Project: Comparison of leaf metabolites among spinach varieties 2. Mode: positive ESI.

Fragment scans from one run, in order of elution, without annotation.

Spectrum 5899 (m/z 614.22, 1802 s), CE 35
mass/charge  abundance
213.25  9.87
262.21  13.70
271.30  9.71
337.94  12.68
398.48  19.75
399.25  53.71
400.32  33.50
401.53  39.79
448.37  22.44
450.19  32.64
451.02  16.50
452.31  44.73
456.65  9.69
480.21  12.32
483.46  16.75
525.73  13.62
527.98  19.58
531.40  15.01
538.40  12.96
556.39  13.78
566.64  32.20
573.63  9.27
577.27  9.59
591.05  52.69
595.35  13.75
596.25  100.00
596.85  41.41
604.83  17.85

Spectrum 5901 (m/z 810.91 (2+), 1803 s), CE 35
mass/charge  abundance
665.86  7.90
666.53  5.18
680.09  46.70
722.44  8.41
723.10  6.02
728.13  5.00
736.59  100.00
737.44  8.72
787.88  9.86
788.51  10.52
792.80  5.04
793.63  6.53
801.75  4.10
1065.54  5.63
1066.52  3.92
1164.51  17.04
1165.55  9.24
1221.51  5.63
1222.56  5.18

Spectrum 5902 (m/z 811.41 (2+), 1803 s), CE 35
mass/charge  abundance
666.20  11.72
680.19  50.00
681.10  9.84
722.40  4.40
723.08  8.46
727.72  4.42
736.66  100.00
737.51  31.57
788.30  19.96
789.02  5.43
793.23  5.08
794.02  5.05
801.76  4.70
1065.46  5.14
1066.49  5.20
1164.54  16.28
1165.59  12.15
1166.58  3.66
1221.44  5.18
1222.59  7.04

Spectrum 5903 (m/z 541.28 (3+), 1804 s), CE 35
mass/charge  abundance
491.55  14.83
498.05  4.25
509.86  8.41
525.94  3.79
680.53  3.59
736.75  100.00
737.45  8.83

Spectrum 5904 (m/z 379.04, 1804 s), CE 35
mass/charge  abundance
309.97  28.93
311.04  100.00

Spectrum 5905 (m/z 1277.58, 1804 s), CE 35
mass/charge  abundance
626.71  100.00

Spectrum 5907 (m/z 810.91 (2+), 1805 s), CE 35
mass/charge  abundance
308.25  4.57
439.07  3.07
456.20  3.42
666.08  20.86
680.09  88.43
680.87  7.75
722.63  23.33
723.56  4.96
727.70  5.75
736.32  94.43
736.99  100.00
788.19  30.52
793.30  10.06
794.19  4.23
801.86  7.37
994.28  4.62
995.44  3.76
1065.48  14.73
1066.53  8.72
1164.52  29.35
1165.52  17.75
1166.56  4.22
1221.51  7.40
1222.55  7.98

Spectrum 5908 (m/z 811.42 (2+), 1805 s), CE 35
mass/charge  abundance
308.10  4.23
666.16  14.77
680.20  55.96
681.01  15.77
722.98  13.84
728.13  3.52
729.14  3.16
736.75  100.00
737.57  25.98
788.60  17.71
793.97  6.12
802.11  6.12
994.49  3.89
1065.51  5.72
1066.50  4.96
1164.47  10.47
1165.51  18.03
1166.57  4.73
1222.56  5.68
1223.45  3.11

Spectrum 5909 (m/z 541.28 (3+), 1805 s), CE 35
mass/charge  abundance
491.53  12.50
509.87  7.48
525.68  5.45
680.09  4.31
736.80  100.00

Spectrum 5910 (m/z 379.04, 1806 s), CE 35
mass/charge  abundance
310.02  32.10
310.98  100.00

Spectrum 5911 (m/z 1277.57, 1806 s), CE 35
mass/charge  abundance
1231.48  50.54
1254.49  100.00

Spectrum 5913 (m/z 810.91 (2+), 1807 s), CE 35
mass/charge  abundance
666.15  15.21
680.09  46.68
681.02  4.19
722.59  13.04
736.61  100.00
737.44  8.22
788.08  15.86
793.27  6.67
801.58  3.91
994.52  3.24
1065.52  8.07
1066.55  3.12
1164.55  16.25
1165.60  9.80
1221.59  8.32
1222.49  4.29

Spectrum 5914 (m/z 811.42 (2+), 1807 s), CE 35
mass/charge  abundance
666.17  11.78
666.96  6.02
679.83  20.50
680.53  44.02
681.47  4.52
722.83  8.34
723.66  3.10
728.00  7.25
736.71  100.00
737.50  33.15
788.42  22.42
789.18  4.28
793.28  5.67
794.22  4.48
802.01  5.91
994.46  5.22
995.53  3.81
1065.44  4.57
1066.54  9.13
1164.45  11.08
1165.58  19.69
1166.65  5.98
1221.60  4.90
1222.59  5.93
1223.73  3.92

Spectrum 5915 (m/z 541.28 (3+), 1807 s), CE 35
mass/charge  abundance
491.61  10.98
497.93  4.48
509.83  8.25
525.85  5.91
680.26  5.73
736.89  100.00

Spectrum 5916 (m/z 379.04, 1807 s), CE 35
mass/charge  abundance
309.99  33.64
310.98  100.00

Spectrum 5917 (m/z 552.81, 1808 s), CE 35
mass/charge  abundance
245.21  50.68
324.26  21.88
344.81  30.32
392.50  37.01
396.26  30.93
420.58  35.99
425.88  100.00
426.56  35.25
438.98  89.84
443.41  29.69
451.28  36.04
453.25  24.00
456.97  51.76
481.16  27.32
490.19  58.59
494.76  80.47
495.93  37.40
510.86  30.62
518.40  31.79
519.76  49.07
529.32  26.93
529.96  69.48
533.43  61.91
534.19  20.76
535.23  41.48
538.48  29.57
542.06  83.98
546.99  24.52

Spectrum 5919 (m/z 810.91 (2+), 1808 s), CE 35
mass/charge  abundance
308.25  3.78
438.98  3.53
456.23  3.08
555.22  3.03
666.12  22.53
666.97  3.02
680.06  88.92
681.05  8.61
722.67  24.04
727.43  6.99
728.04  4.15
736.29  100.00
737.00  86.72
787.92  19.92
788.57  17.00
792.78  5.29
793.64  14.27
801.67  6.96
994.36  6.23
995.49  3.12
1065.50  13.37
1066.47  6.34
1164.53  30.25
1165.58  17.52
1166.45  3.11
1221.56  11.23
1222.63  6.93

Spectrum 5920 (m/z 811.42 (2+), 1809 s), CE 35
mass/charge  abundance
308.28  3.32
666.21  16.50
679.87  14.43
680.55  45.51
681.66  3.76
722.71  12.79
723.52  4.34
728.07  3.89
736.42  46.24
737.11  100.00
737.99  5.06
788.23  19.91
788.92  6.84
793.30  7.10
793.94  6.27
801.80  5.75
802.49  4.66
994.47  3.04
995.57  3.03
1065.49  5.04
1066.52  6.77
1164.59  10.75
1165.59  13.24
1166.56  4.65
1221.60  4.03
1222.61  8.78

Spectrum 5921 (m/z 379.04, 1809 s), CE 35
mass/charge  abundance
310.15  42.16
311.02  100.00

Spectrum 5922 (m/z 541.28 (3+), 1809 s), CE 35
mass/charge  abundance
491.51  8.53
509.89  9.02
525.81  5.79
680.38  5.35
736.81  100.00
737.46  12.44

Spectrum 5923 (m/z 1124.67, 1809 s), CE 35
mass/charge  abundance
994.60  5.96
995.58  7.07
1038.73  3.74
1065.67  74.51
1066.66  100.00
1096.72  4.72
1105.68  18.15
1106.69  26.61

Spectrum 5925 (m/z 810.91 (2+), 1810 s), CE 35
mass/charge  abundance
666.09  13.18
679.75  36.23
680.46  27.54
722.68  11.33
727.65  3.05
736.59  100.00
737.45  10.35
787.84  8.20
788.56  11.47
793.18  6.85
793.97  4.03
801.57  4.98
994.38  4.63
1065.43  8.12
1066.48  4.85
1164.57  17.13
1165.65  10.47
1166.63  3.44
1221.55  6.82
1222.61  6.84

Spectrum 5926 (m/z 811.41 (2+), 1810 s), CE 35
mass/charge  abundance
666.15  10.07
667.06  3.23
679.85  16.67
680.53  44.24
722.85  13.96
736.72  100.00
737.48  27.91
788.35  22.88
793.26  5.40
794.02  6.42
802.10  5.82
994.35  3.45
995.64  3.44
1065.44  4.61
1066.53  5.25
1164.61  12.12
1165.55  15.73
1166.60  4.19
1221.60  4.22
1222.55  6.13

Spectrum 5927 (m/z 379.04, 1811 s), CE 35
mass/charge  abundance
310.16  42.11
311.01  100.00

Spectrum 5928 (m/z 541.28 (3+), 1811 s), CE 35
mass/charge  abundance
491.50  11.99
509.91  11.36
525.66  7.01
680.19  6.44
736.79  100.00
737.47  8.71

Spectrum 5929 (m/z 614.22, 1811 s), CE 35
mass/charge  abundance
349.61  9.05
367.27  7.65
398.45  27.22
399.41  17.53
400.33  18.23
401.16  17.13
414.31  17.55
438.14  12.20
450.51  42.55
451.44  36.28
452.40  55.91
458.53  8.91
503.32  8.78
504.89  9.06
539.30  32.01
540.14  8.00
548.19  7.90
556.22  19.51
559.00  14.99
566.11  12.42
567.03  52.39
581.32  54.35
582.09  15.50
588.04  9.12
590.75  20.68
596.47  100.00
597.25  26.49
604.90  18.15

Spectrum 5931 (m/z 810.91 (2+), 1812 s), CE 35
mass/charge  abundance
308.24  4.68
538.23  4.32
666.14  27.59
666.94  3.04
680.07  95.61
680.91  10.61
722.73  27.93
727.85  11.46
736.28  100.00
737.01  92.24
788.11  31.01
789.00  6.61
792.92  4.89
793.58  10.52
801.65  5.89
994.53  6.93
995.53  3.76
1065.50  15.52
1066.52  3.82
1136.49  3.35
1164.52  31.35
1165.58  15.17
1221.53  12.33
1222.58  10.15

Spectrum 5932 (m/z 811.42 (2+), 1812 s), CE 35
mass/charge  abundance
308.22  3.09
665.82  5.98
666.58  8.93
679.82  20.70
680.54  34.62
722.72  10.78
727.74  4.42
736.66  100.00
737.50  16.41
787.89  9.89
788.60  16.37
793.19  6.65
793.98  3.97
801.73  5.86
994.47  3.89
1065.49  6.30
1066.53  6.19
1164.54  15.09
1165.53  12.88
1166.56  3.78
1221.58  5.03
1222.54  4.57

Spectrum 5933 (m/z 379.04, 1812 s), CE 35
mass/charge  abundance
310.13  37.26
311.02  100.00

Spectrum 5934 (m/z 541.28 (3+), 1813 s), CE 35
mass/charge  abundance
491.62  12.92
498.07  5.14
509.84  14.64
525.81  4.82
680.36  6.75
736.31  37.57
736.96  100.00
